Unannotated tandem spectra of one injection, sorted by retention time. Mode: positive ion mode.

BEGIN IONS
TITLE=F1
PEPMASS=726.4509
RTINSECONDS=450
685.436 100
686.440 42
687.443 11
END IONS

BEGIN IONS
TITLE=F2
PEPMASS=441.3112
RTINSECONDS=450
121.097 18
144.093 17
147.119 18
158.963 20
161.007 16
161.080 16
191.148 19
192.966 18
210.030 17
233.041 20
262.046 20
263.064 16
264.039 29
270.191 18
278.087 17
282.081 21
289.189 21
294.066 17
324.657 22
342.007 17
344.658 22
346.146 17
352.676 100
353.174 24
353.673 45
354.174 20
354.677 22
362.074 20
373.187 27
373.687 17
377.181 17
402.102 20
403.217 29
410.177 21
418.054 23
418.147 30
END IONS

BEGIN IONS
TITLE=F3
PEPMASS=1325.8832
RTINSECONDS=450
144.925 6
155.070 6
201.000 5
270.293 6
368.094 5
372.733 6
373.183 5
373.918 6
384.159 6
391.816 5
408.244 5
411.225 5
413.040 5
424.013 5
439.207 16
439.743 6
440.201 15
485.971 6
495.266 84
496.269 35
497.270 9
548.244 6
551.330 79
552.336 31
553.334 7
598.196 6
607.392 60
608.392 21
609.402 7
663.334 6
663.454 100
664.454 22
665.212 6
665.464 13
685.442 10
686.444 11
END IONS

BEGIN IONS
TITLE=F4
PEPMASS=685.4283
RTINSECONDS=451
497.268 1
685.437 100
END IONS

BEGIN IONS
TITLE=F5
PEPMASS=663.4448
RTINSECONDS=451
147.117 5
251.045 6
307.110 3
327.078 22
328.082 5
383.139 35
384.143 11
439.203 60
440.207 14
441.207 3
495.265 100
496.270 34
497.272 6
551.327 41
552.332 23
553.330 3
607.390 11
608.395 8
END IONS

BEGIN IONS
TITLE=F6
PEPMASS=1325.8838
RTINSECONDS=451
213.878 5
280.765 4
286.945 5
291.885 5
340.720 5
383.143 9
409.946 4
433.512 5
439.203 13
477.913 4
486.286 5
492.097 4
495.264 67
496.269 14
497.263 8
497.276 5
512.833 5
519.757 5
550.380 4
551.211 5
551.326 64
551.711 5
552.331 28
553.335 6
556.730 4
604.306 4
607.391 70
608.390 34
609.401 14
663.451 100
664.453 44
665.457 15
666.455 4
685.424 6
817.100 4
1127.889 5
END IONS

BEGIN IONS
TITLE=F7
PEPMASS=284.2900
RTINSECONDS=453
114.081 52
169.086 76
170.102 59
171.098 57
183.087 43
184.113 86
185.123 55
186.124 76
197.122 64
198.123 83
200.134 85
200.191 22
212.141 55
214.216 31
224.146 95
225.178 97
230.867 67
239.142 64
239.902 48
253.107 64
255.179 66
282.221 100
END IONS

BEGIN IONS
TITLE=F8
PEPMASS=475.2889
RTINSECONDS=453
67.008 8
91.023 13
91.057 9
100.029 8
102.973 8
107.937 12
132.072 15
147.118 11
151.854 9
159.098 8
175.018 12
184.874 11
194.029 12
195.090 9
199.901 8
209.817 9
210.836 8
212.205 8
217.089 10
241.100 8
250.316 8
251.046 100
251.084 10
252.050 34
289.107 11
293.343 8
307.109 71
308.117 17
309.752 12
317.134 8
356.269 8
363.171 56
364.163 13
364.177 15
401.223 10
417.220 8
END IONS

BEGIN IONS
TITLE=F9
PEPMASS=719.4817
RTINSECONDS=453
115.078 9
130.157 9
148.984 9
226.173 10
251.045 9
295.080 9
306.175 9
327.078 15
328.076 11
383.138 23
386.652 9
411.847 11
439.198 73
440.207 21
494.184 10
495.264 100
496.273 15
496.355 10
497.254 9
497.938 9
519.265 9
520.284 10
551.329 40
552.333 20
600.706 9
607.399 34
608.398 14
608.552 10
650.479 13
663.459 23
664.474 13
665.443 9
685.424 9
713.682 11
717.403 11
719.490 59
END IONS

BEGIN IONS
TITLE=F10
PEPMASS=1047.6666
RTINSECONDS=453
195.054 9
225.886 10
230.849 9
250.121 11
297.970 10
346.798 11
376.053 11
382.188 9
383.278 29
383.317 20
384.293 9
385.231 45
385.304 13
386.274 11
387.235 9
393.006 9
412.967 9
431.298 10
439.196 19
495.270 12
495.283 11
551.345 11
570.342 10
610.286 10
647.350 10
663.461 10
664.380 9
685.434 100
686.441 55
687.442 15
688.442 11
691.908 9
692.408 11
692.890 9
693.408 16
722.236 12
END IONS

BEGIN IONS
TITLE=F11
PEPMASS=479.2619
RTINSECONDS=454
105.074 8
116.963 7
143.079 7
147.124 6
149.125 7
164.019 11
175.015 9
179.014 9
184.885 7
199.864 7
202.889 6
208.119 7
213.105 7
230.202 7
231.143 6
236.000 6
236.123 5
244.857 8
251.047 39
252.054 23
253.044 6
254.036 7
284.849 7
307.111 39
308.110 29
309.113 7
311.148 6
343.293 6
348.230 6
352.044 6
364.176 6
365.170 7
404.753 6
442.150 6
467.898 8
479.268 100
END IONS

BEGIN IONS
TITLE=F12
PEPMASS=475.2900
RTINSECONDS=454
91.050 4
96.052 3
105.072 3
119.086 4
131.918 6
147.120 8
149.989 3
170.087 5
171.086 4
175.015 4
193.229 4
213.087 4
236.808 4
244.954 4
247.728 5
251.047 100
251.117 4
251.981 4
252.052 23
254.865 4
269.122 4
274.814 5
290.100 5
301.298 5
303.125 4
307.110 47
307.148 10
308.112 17
320.097 4
345.161 5
346.160 4
363.170 31
363.249 4
364.171 8
365.185 5
401.225 6
END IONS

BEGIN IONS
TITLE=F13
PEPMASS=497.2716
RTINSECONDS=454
147.114 30
176.028 28
228.791 28
231.164 30
235.053 24
235.090 20
242.273 21
243.147 36
271.977 42
297.798 33
303.270 39
337.813 28
355.270 29
357.318 32
362.146 35
363.773 24
363.803 14
364.339 19
372.315 33
381.111 25
385.155 28
386.155 32
403.249 28
425.223 24
440.996 29
441.224 100
441.410 24
442.229 42
443.214 20
455.326 30
458.713 13
463.461 34
463.847 31
491.144 34
495.264 17
495.578 28
END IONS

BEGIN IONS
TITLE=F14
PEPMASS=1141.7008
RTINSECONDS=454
177.051 7
270.967 7
327.076 8
353.850 7
363.176 13
383.196 7
389.314 8
432.192 8
439.212 12
440.213 14
441.807 7
448.821 7
457.299 8
477.417 8
479.265 93
480.274 55
484.515 7
495.266 33
496.268 30
498.288 8
519.231 7
519.271 8
551.323 24
552.327 27
607.385 19
607.395 13
608.389 20
663.457 29
664.454 26
664.560 9
665.458 15
665.468 10
666.465 14
681.034 7
685.436 100
686.440 45
END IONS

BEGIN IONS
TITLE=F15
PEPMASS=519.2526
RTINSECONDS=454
171.979 14
182.033 17
211.136 11
226.251 12
242.100 14
251.049 14
251.091 16
252.045 15
279.120 10
279.912 14
290.107 17
301.174 14
307.110 20
309.132 12
315.156 12
316.195 19
331.108 19
348.747 17
363.185 27
364.183 11
383.309 17
400.842 19
401.221 12
413.161 13
432.047 12
451.215 11
479.269 100
480.273 27
487.200 15
492.292 15
501.761 13
503.269 22
516.365 13
517.312 14
517.382 27
517.496 14
END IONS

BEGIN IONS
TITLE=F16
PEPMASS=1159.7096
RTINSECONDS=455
226.955 3
285.212 3
294.944 3
297.156 4
356.314 3
413.157 3
427.204 3
441.213 4
442.230 6
455.266 3
480.471 3
485.821 3
488.193 4
495.261 7
497.206 3
497.279 25
497.346 3
498.134 4
498.287 6
499.294 3
501.319 4
503.431 3
504.762 4
645.539 4
683.873 4
685.003 3
685.149 3
685.436 100
685.609 3
686.128 3
686.437 41
687.454 6
688.451 5
690.782 3
704.407 3
705.459 4
END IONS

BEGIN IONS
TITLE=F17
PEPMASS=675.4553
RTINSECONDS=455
175.144 10
176.813 12
220.173 13
251.041 12
259.256 14
269.057 11
269.753 12
279.876 10
290.083 10
320.860 13
327.079 35
336.830 12
347.139 11
374.226 16
383.139 36
422.351 10
429.477 14
439.202 77
439.455 11
441.230 14
459.096 17
472.706 14
477.452 10
494.737 13
495.262 100
535.222 12
551.328 86
552.353 14
571.384 13
590.515 10
607.397 71
608.360 12
620.869 10
663.464 12
673.430 14
675.463 94
END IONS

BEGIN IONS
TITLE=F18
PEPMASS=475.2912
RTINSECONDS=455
47.051 4
105.996 3
121.103 3
122.100 3
129.069 4
147.119 8
148.117 6
158.010 3
175.017 3
177.199 3
233.039 7
233.119 4
251.047 100
252.048 19
269.050 3
270.053 4
307.107 27
308.110 9
317.200 4
363.171 18
364.173 4
365.185 5
END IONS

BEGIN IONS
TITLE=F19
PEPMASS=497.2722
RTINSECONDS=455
108.055 32
140.144 23
165.057 37
168.900 27
226.898 18
226.967 32
229.167 32
235.041 14
244.791 16
253.069 19
284.136 30
295.090 21
307.803 29
326.948 22
336.715 25
336.807 19
348.408 20
376.303 28
385.144 22
385.167 25
386.146 30
386.174 21
415.802 24
418.277 10
430.260 22
439.287 24
440.786 18
441.212 59
441.475 14
442.223 33
443.213 16
477.425 14
495.263 19
495.311 25
495.453 14
497.276 100
END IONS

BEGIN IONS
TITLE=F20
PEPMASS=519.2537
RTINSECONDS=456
107.087 15
112.091 13
123.120 12
169.089 12
175.125 12
184.882 8
191.178 12
228.171 10
251.049 13
252.186 9
270.321 8
273.278 12
301.107 8
303.138 11
307.113 19
308.100 10
309.989 6
327.071 10
332.409 9
363.180 14
364.182 8
365.391 10
372.191 11
387.164 8
394.376 7
442.153 6
479.262 10
481.260 7
488.130 8
488.245 11
509.866 8
516.422 8
517.254 8
517.360 17
517.449 9
519.260 100
END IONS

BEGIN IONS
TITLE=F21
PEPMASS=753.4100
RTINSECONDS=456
94.063 21
95.072 14
265.205 12
273.061 13
275.880 12
296.175 12
297.183 15
302.241 14
383.172 14
425.271 16
461.837 12
473.865 13
487.185 16
497.271 16
506.120 12
522.123 19
524.226 16
525.206 13
551.323 20
603.405 13
608.417 13
685.433 91
686.440 41
687.440 19
691.407 12
691.909 22
693.355 17
694.349 23
695.331 14
709.381 100
710.381 35
711.374 90
712.374 38
713.406 16
750.505 13
751.029 21
END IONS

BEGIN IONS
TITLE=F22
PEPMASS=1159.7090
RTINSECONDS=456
216.921 6
226.943 5
230.175 6
255.131 6
356.114 6
382.335 6
441.218 7
448.373 6
492.361 9
493.397 6
495.273 5
495.313 7
497.278 30
497.365 6
498.306 6
498.528 6
499.401 5
500.227 5
500.410 6
552.337 6
613.963 9
653.303 6
655.227 6
681.577 7
683.699 6
684.360 5
684.756 7
684.928 10
685.173 6
685.350 6
685.430 100
685.536 6
686.433 60
687.441 16
703.442 6
936.572 6
END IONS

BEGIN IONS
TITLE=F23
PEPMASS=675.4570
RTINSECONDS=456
129.989 10
147.119 14
180.944 11
251.046 13
301.218 10
307.104 19
325.158 12
327.078 20
332.220 11
363.176 14
383.138 44
436.297 13
439.202 86
439.295 14
440.188 11
467.544 16
495.259 93
495.373 10
496.286 12
497.280 11
499.288 10
515.224 10
519.260 11
535.142 11
540.848 10
551.173 12
551.330 89
572.349 17
602.413 17
607.391 46
629.446 10
632.406 10
655.400 11
663.450 24
673.491 12
675.460 100
END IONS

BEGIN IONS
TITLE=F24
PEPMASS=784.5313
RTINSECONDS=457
107.073 9
122.097 100
123.095 15
124.088 11
125.096 3
439.197 6
495.263 14
496.262 6
551.335 3
552.329 4
END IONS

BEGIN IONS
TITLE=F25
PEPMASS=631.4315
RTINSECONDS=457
208.038 8
221.166 11
223.133 10
226.943 8
270.168 9
285.020 10
294.680 9
300.062 12
306.850 8
325.819 9
338.057 9
359.182 8
430.343 8
445.474 7
481.221 11
488.153 9
496.362 7
503.125 9
513.419 7
519.226 7
519.266 10
531.603 12
542.632 8
570.218 9
585.408 9
586.423 8
587.466 7
605.441 9
610.368 10
613.411 9
615.453 11
624.473 7
625.149 10
628.603 7
629.404 10
631.436 100
END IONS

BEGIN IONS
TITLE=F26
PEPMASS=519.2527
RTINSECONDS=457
216.043 14
251.047 11
251.075 15
251.145 14
252.060 11
252.136 8
252.881 10
266.136 15
307.112 11
310.122 13
314.841 11
331.173 12
363.167 11
364.175 11
390.111 15
407.158 10
419.218 16
429.518 9
431.078 8
432.348 7
449.170 9
491.161 7
502.411 7
503.232 12
512.139 6
516.332 11
516.399 6
517.309 7
517.372 12
517.419 10
519.258 100
END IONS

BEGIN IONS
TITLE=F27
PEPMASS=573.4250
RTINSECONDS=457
255.736 8
273.189 5
277.284 7
303.308 10
308.212 5
309.923 8
315.035 8
331.212 14
333.735 10
342.272 9
343.259 8
355.833 8
428.755 10
454.102 7
518.478 9
518.863 9
528.894 11
555.255 11
568.143 6
569.225 11
570.531 10
571.316 3
571.349 12
571.407 9
571.735 10
573.426 100
END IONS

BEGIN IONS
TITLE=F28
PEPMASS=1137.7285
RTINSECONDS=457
233.037 17
236.866 17
249.180 19
258.189 22
280.181 18
307.115 20
325.123 19
363.192 17
364.178 18
383.158 20
405.746 19
407.319 18
436.097 16
439.191 25
474.381 19
475.366 20
475.396 39
476.434 21
495.258 85
495.343 24
495.848 23
496.268 39
509.166 17
519.248 20
526.320 27
551.328 78
552.339 62
553.332 30
607.383 68
608.388 36
640.183 22
663.452 100
664.451 84
665.442 19
685.439 35
686.456 23
END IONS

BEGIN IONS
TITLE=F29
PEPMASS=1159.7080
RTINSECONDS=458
206.139 10
226.946 9
265.964 7
297.681 9
324.190 10
331.220 7
355.258 9
360.307 7
362.301 13
362.918 9
441.258 9
461.337 9
471.408 7
482.864 10
484.317 8
495.257 8
496.446 8
497.274 39
498.273 14
499.311 8
500.370 14
501.408 7
551.304 8
570.170 8
608.378 8
684.439 10
685.251 7
685.437 100
685.536 10
685.609 8
686.262 10
686.435 47
686.554 8
687.449 20
999.683 9
1035.312 8
END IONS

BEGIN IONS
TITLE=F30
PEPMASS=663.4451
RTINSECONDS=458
251.046 8
307.109 5
327.078 28
328.079 7
383.141 66
384.143 12
439.203 80
440.206 18
495.266 100
496.269 25
497.272 5
551.329 35
552.330 13
553.335 3
607.390 12
608.393 7
END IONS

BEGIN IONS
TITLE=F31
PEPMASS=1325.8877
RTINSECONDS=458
439.201 18
440.208 6
495.266 85
496.268 20
497.275 5
551.328 64
552.329 30
553.331 11
607.389 78
608.394 33
609.392 8
663.452 100
664.457 53
665.460 14
END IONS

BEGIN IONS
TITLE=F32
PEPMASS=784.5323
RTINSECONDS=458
52.054 4
69.955 4
74.928 5
81.113 5
88.057 3
101.867 4
106.068 4
107.073 10
122.036 4
122.097 100
123.096 18
124.087 26
228.150 3
329.375 4
363.658 4
383.141 4
402.150 4
439.192 6
441.211 3
452.306 3
495.271 8
551.322 5
552.324 12
607.393 12
609.400 4
662.431 4
663.450 5
666.428 4
667.440 5
685.427 5
686.441 7
726.494 3
746.381 4
766.146 4
781.510 3
782.527 6
END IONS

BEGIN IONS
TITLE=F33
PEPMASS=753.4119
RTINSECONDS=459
94.063 10
108.088 9
275.111 10
324.359 8
376.740 8
405.217 8
456.251 9
551.335 11
605.446 10
647.436 18
652.190 8
657.334 8
664.482 8
685.434 100
686.440 44
686.821 8
687.337 8
687.449 27
691.929 15
692.450 9
692.639 10
693.351 13
694.662 8
695.335 8
695.368 19
696.343 10
706.965 8
709.381 44
710.383 45
711.375 42
712.380 14
712.437 8
750.143 8
750.490 13
750.995 13
751.494 9
END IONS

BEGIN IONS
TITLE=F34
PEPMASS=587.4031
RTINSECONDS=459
130.159 14
138.130 7
166.989 15
189.128 8
207.129 8
345.154 6
351.733 5
357.355 9
359.178 8
363.180 6
372.817 10
385.170 11
399.245 8
410.099 11
426.434 8
432.249 12
448.892 11
492.463 9
499.364 10
519.259 8
520.211 8
520.274 6
521.278 8
532.834 13
541.390 12
545.385 9
548.467 12
549.432 9
561.129 8
574.508 9
579.361 8
580.521 5
583.363 6
583.810 8
585.307 9
587.403 100
END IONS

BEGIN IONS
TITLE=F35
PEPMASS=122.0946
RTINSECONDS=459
92.043 39
106.069 28
107.072 100
107.142 10
END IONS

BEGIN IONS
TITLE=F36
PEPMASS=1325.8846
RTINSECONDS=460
383.139 4
439.203 21
440.200 4
495.264 73
496.266 25
497.268 6
551.327 94
552.331 28
553.334 5
607.390 84
608.389 32
609.394 8
663.450 100
664.457 46
665.465 9
END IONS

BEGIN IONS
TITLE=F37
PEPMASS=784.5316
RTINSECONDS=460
104.923 3
106.064 4
107.076 4
114.130 3
122.097 100
123.093 23
124.087 12
127.078 3
383.137 4
439.207 9
440.202 3
495.264 8
551.329 5
607.387 5
663.459 10
685.443 3
END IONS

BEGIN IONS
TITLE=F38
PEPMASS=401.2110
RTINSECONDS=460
116.086 26
116.969 25
147.121 62
153.990 34
155.928 28
191.141 100
196.002 27
209.033 29
210.035 25
215.046 26
217.039 28
222.026 58
228.057 27
247.045 29
258.062 52
261.732 38
262.050 51
263.067 35
264.051 26
264.103 27
278.076 57
289.984 25
290.096 33
291.081 28
296.130 27
296.953 31
317.126 33
325.650 26
332.656 36
344.665 29
346.171 32
352.680 36
353.168 30
353.669 29
360.054 28
389.097 31
END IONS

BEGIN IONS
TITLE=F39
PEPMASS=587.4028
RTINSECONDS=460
164.148 86
177.125 27
220.167 71
220.823 24
280.985 75
401.044 44
401.467 53
414.500 39
432.302 49
474.086 36
492.180 15
497.511 44
519.253 41
542.358 64
545.387 56
547.334 44
547.371 41
567.246 47
583.747 100
583.896 64
585.374 44
END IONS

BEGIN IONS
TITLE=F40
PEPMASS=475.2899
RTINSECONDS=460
89.006 17
104.064 17
105.004 18
105.068 17
116.051 23
133.029 16
143.018 12
144.966 20
156.070 14
157.001 15
170.110 10
172.081 13
172.112 23
175.033 13
179.067 13
186.885 14
196.892 10
235.004 17
251.009 10
251.045 100
252.054 15
253.066 20
269.050 17
283.281 17
307.112 60
308.116 15
326.200 14
342.916 12
350.204 10
363.169 75
364.178 13
409.434 10
419.222 11
460.273 12
472.350 15
473.342 24
END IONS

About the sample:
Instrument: maXis
Extract: methanol
Dose: 10 µM
Run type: standard
Project: NIH Pharmacologically Active Library
